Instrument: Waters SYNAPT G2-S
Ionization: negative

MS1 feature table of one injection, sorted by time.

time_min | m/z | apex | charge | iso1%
7.79 | 799.351 | 3.7e2 | - | -
7.79 | 213.016 | 2.0e2 | - | -
7.85 | 777.369 | 1.2e3 | 1 | 63
7.85 | 397.223 | 1.1e3 | - | -
7.85 | 392.229 | 6.1e2 | - | -
7.85 | 374.201 | 6.0e2 | - | -
7.85 | 499.720 | 5.6e2 | - | -
7.85 | 831.379 | 5.4e2 | 1 | 64
7.85 | 505.256 | 4.9e2 | - | -
7.85 | 173.997 | 3.0e2 | - | -
7.93 | 809.394 | 2.2e3 | - | -
7.93 | 311.222 | 2.1e3 | - | -
7.93 | 531.067 | 9.0e2 | - | -
7.93 | 319.154 | 8.4e2 | - | -
7.93 | 557.009 | 6.0e2 | - | -
7.93 | 317.138 | 4.9e2 | - | -
7.93 | 218.868 | 3.9e2 | - | -
7.93 | 407.190 | 2.9e2 | - | -
7.98 | 313.238 | 2.2e3 | - | -
7.98 | 352.185 | 2.1e3 | 1 | 20
7.98 | 493.038 | 2.0e3 | 1 | 27
7.98 | 335.186 | 1.9e3 | - | -
7.98 | 300.125 | 1.4e3 | - | -
7.98 | 304.158 | 1.2e3 | - | -
7.98 | 379.212 | 1.1e3 | - | -
7.98 | 392.178 | 5.3e2 | - | -
7.98 | 410.240 | 5.2e2 | - | -
7.98 | 215.993 | 3.7e2 | - | -
7.98 | 485.278 | 3.5e2 | - | -
7.98 | 573.028 | 3.4e2 | - | -
7.98 | 257.006 | 3.0e2 | - | -
7.98 | 485.222 | 2.5e2 | - | -
8.06 | 377.159 | 2.0e3 | - | -
8.06 | 347.186 | 1.6e3 | - | -
8.06 | 309.154 | 1.1e3 | - | -
8.06 | 239.128 | 5.4e2 | - | -
8.12 | 390.141 | 2.5e3 | - | -
8.12 | 391.225 | 2.4e3 | - | -
8.12 | 415.176 | 1.5e3 | - | -
8.12 | 499.219 | 1.1e3 | - | -
8.12 | 810.398 | 9.7e2 | - | -
8.12 | 183.012 | 8.8e2 | - | -
8.12 | 371.127 | 6.3e2 | - | -
8.12 | 551.260 | 4.1e2 | - | -
8.12 | 577.028 | 3.7e2 | - | -
8.12 | 379.048 | 3.6e2 | - | -
8.12 | 651.223 | 3.3e2 | - | -
8.12 | 600.324 | 3.2e2 | - | -
8.12 | 256.845 | 2.5e2 | - | -
8.20 | 249.113 | 2.0e3 | - | -
8.20 | 365.141 | 1.5e3 | 1 | 21
8.20 | 480.128 | 1.5e3 | - | -
8.20 | 484.071 | 1.4e3 | - | -
8.20 | 444.079 | 1.1e3 | - | -
8.20 | 548.116 | 9.7e2 | - | -
8.20 | 328.158 | 9.4e2 | - | -
8.20 | 118.927 | 8.7e2 | - | -
8.20 | 337.039 | 6.2e2 | - | -
8.20 | 616.103 | 4.4e2 | - | -
8.20 | 192.929 | 3.2e2 | - | -
8.20 | 432.171 | 3.0e2 | - | -
8.20 | 438.956 | 2.7e2 | - | -
8.20 | 524.297 | 2.4e2 | - | -
8.26 | 373.165 | 2.4e3 | - | -
8.26 | 437.221 | 1.5e3 | - | -
8.26 | 439.160 | 9.2e2 | - | -
8.26 | 317.211 | 5.2e2 | - | -
8.26 | 383.208 | 5.2e2 | - | -
8.26 | 509.031 | 3.8e2 | - | -
8.26 | 152.996 | 3.6e2 | - | -
8.26 | 232.976 | 3.3e2 | - | -
8.26 | 341.206 | 3.0e2 | - | -
8.26 | 461.141 | 2.9e2 | - | -
8.32 | 451.200 | 1.1e3 | - | -
8.32 | 552.053 | 7.2e2 | - | -
8.32 | 597.302 | 7.2e2 | 1 | 63
8.32 | 569.274 | 6.7e2 | - | -
8.32 | 480.273 | 4.0e2 | - | -
8.32 | 483.213 | 4.0e2 | - | -
8.32 | 174.863 | 2.7e2 | - | -
8.32 | 196.024 | 2.3e2 | - | -
8.32 | 325.147 | 2.2e2 | - | -
8.40 | 599.319 | 8.0e2 | - | -
8.40 | 327.163 | 5.9e2 | - | -
8.40 | 500.726 | 5.2e2 | 2 | 76
8.46 | 263.129 | 1.6e3 | - | -
8.46 | 363.215 | 1.3e3 | - | -
8.46 | 279.233 | 1.1e3 | - | -
8.46 | 269.212 | 8.6e2 | - | -
8.46 | 407.187 | 4.2e2 | - | -
8.46 | 340.158 | 3.7e2 | - | -
8.54 | 255.233 | 1.0e3 | - | -
8.54 | 596.292 | 9.6e2 | - | -
8.54 | 593.162 | 7.9e2 | - | -
8.54 | 477.225 | 4.3e2 | - | -
8.54 | 831.352 | 3.8e2 | - | -
8.54 | 396.890 | 3.7e2 | - | -
8.54 | 322.048 | 2.6e2 | - | -
8.60 | 315.254 | 2.3e3 | - | -
8.60 | 409.237 | 2.3e3 | - | -
8.60 | 417.240 | 1.3e3 | - | -
8.60 | 500.226 | 1.1e3 | 1 | 35
8.60 | 323.168 | 9.0e2 | - | -
8.60 | 673.393 | 6.7e2 | - | -
8.60 | 515.123 | 5.7e2 | - | -
8.68 | 401.158 | 9.9e2 | - | -
8.68 | 631.383 | 8.1e2 | - | -
8.68 | 777.367 | 7.9e2 | - | -
8.68 | 499.722 | 3.6e2 | - | -
8.68 | 281.248 | 3.2e2 | - | -
8.68 | 409.262 | 2.3e2 | - | -
8.68 | 449.216 | 2.0e2 | - | -
8.74 | 200.987 | 1.6e3 | - | -
8.74 | 487.237 | 7.0e2 | - | -
8.74 | 223.101 | 3.2e2 | - | -
8.79 | 321.174 | 1.6e3 | - | -
8.79 | 639.276 | 6.9e2 | - | -
8.79 | 413.159 | 6.6e2 | - | -
8.79 | 813.368 | 5.9e2 | 1 | 72
8.79 | 321.208 | 4.8e2 | - | -
8.87 | 416.320 | 1.0e3 | - | -
8.87 | 435.252 | 9.9e2 | 1 | 43
8.87 | 459.115 | 9.8e2 | - | -
8.87 | 674.325 | 7.4e2 | - | -
8.87 | 674.399 | 5.2e2 | - | -
8.87 | 747.396 | 3.3e2 | - | -
8.87 | 285.126 | 3.3e2 | - | -
8.87 | 617.867 | 2.8e2 | - | -
8.87 | 500.732 | 2.3e2 | - | -
8.93 | 367.246 | 1.2e3 | - | -
8.93 | 437.132 | 9.4e2 | - | -
8.93 | 573.299 | 5.8e2 | - | -
8.93 | 833.514 | 2.0e2 | - | -
9.01 | 837.366 | 9.6e2 | 1 | 47
9.01 | 397.169 | 8.0e2 | - | -
9.01 | 779.378 | 2.1e2 | - | -
9.07 | 279.163 | 1.8e3 | - | -
9.07 | 777.371 | 1.2e3 | - | -
9.07 | 437.267 | 1.1e3 | - | -
9.07 | 423.170 | 1.0e3 | - | -
9.07 | 799.349 | 3.6e2 | - | -
9.07 | 618.371 | 2.3e2 | - | -
9.15 | 579.284 | 5.8e2 | - | -
9.15 | 266.152 | 5.5e2 | - | -
9.15 | 831.355 | 4.3e2 | - | -
9.15 | 588.896 | 3.6e2 | - | -
9.21 | 183.012 | 1.4e3 | 1 | 16
9.21 | 176.896 | 4.6e2 | - | -
9.21 | 279.235 | 4.2e2 | - | -
9.21 | 328.903 | 3.7e2 | - | -
9.21 | 195.066 | 3.1e2 | - | -
9.21 | 250.144 | 2.7e2 | - | -
9.27 | 429.189 | 2.0e3 | - | -
9.27 | 339.127 | 9.3e2 | - | -
9.27 | 154.947 | 6.3e2 | - | -
9.27 | 258.992 | 2.8e2 | - | -
9.27 | 379.139 | 2.8e2 | - | -
9.27 | 163.040 | 2.3e2 | - | -
9.35 | 507.273 | 2.0e3 | 1 | 31
9.35 | 673.323 | 1.7e3 | 1 | 33
9.35 | 378.275 | 1.4e3 | - | -
9.35 | 425.165 | 1.4e3 | - | -
9.35 | 455.187 | 6.1e2 | - | -
9.35 | 212.001 | 4.6e2 | - | -
9.35 | 195.906 | 4.5e2 | - | -
9.35 | 293.143 | 3.6e2 | - | -
9.35 | 677.436 | 3.0e2 | - | -
9.41 | 776.499 | 1.5e3 | - | -
9.41 | 655.421 | 1.5e3 | - | -
9.41 | 509.290 | 8.0e2 | - | -
9.41 | 457.182 | 7.5e2 | - | -
9.41 | 379.271 | 4.4e2 | - | -
9.41 | 172.957 | 4.0e2 | - | -
9.41 | 836.582 | 3.3e2 | - | -
9.41 | 232.925 | 3.2e2 | - | -
9.49 | 409.244 | 1.4e3 | - | -
9.49 | 313.176 | 1.3e3 | - | -
9.49 | 114.934 | 1.1e3 | - | -
9.49 | 188.987 | 8.0e2 | - | -
9.49 | 195.051 | 7.5e2 | - | -
9.49 | 111.008 | 4.3e2 | - | -
9.49 | 479.080 | 2.9e2 | - | -
9.49 | 805.528 | 2.2e2 | - | -
9.49 | 133.051 | 2.2e2 | - | -
9.55 | 117.929 | 2.5e3 | 1 | 16
9.55 | 333.008 | 1.5e3 | 1 | 24
9.55 | 457.318 | 9.3e2 | - | -
9.55 | 216.854 | 8.9e2 | - | -
9.55 | 390.881 | 6.1e2 | - | -
9.55 | 416.234 | 5.7e2 | - | -
9.55 | 778.506 | 5.3e2 | 1 | 48
9.55 | 263.129 | 5.2e2 | - | -
9.55 | 272.884 | 5.2e2 | - | -
9.55 | 299.096 | 4.2e2 | - | -
9.55 | 201.114 | 3.9e2 | - | -
9.55 | 662.832 | 3.9e2 | - | -
9.55 | 177.904 | 3.6e2 | - | -
9.55 | 562.813 | 3.6e2 | - | -
9.55 | 451.086 | 3.3e2 | - | -
9.55 | 447.144 | 3.2e2 | - | -
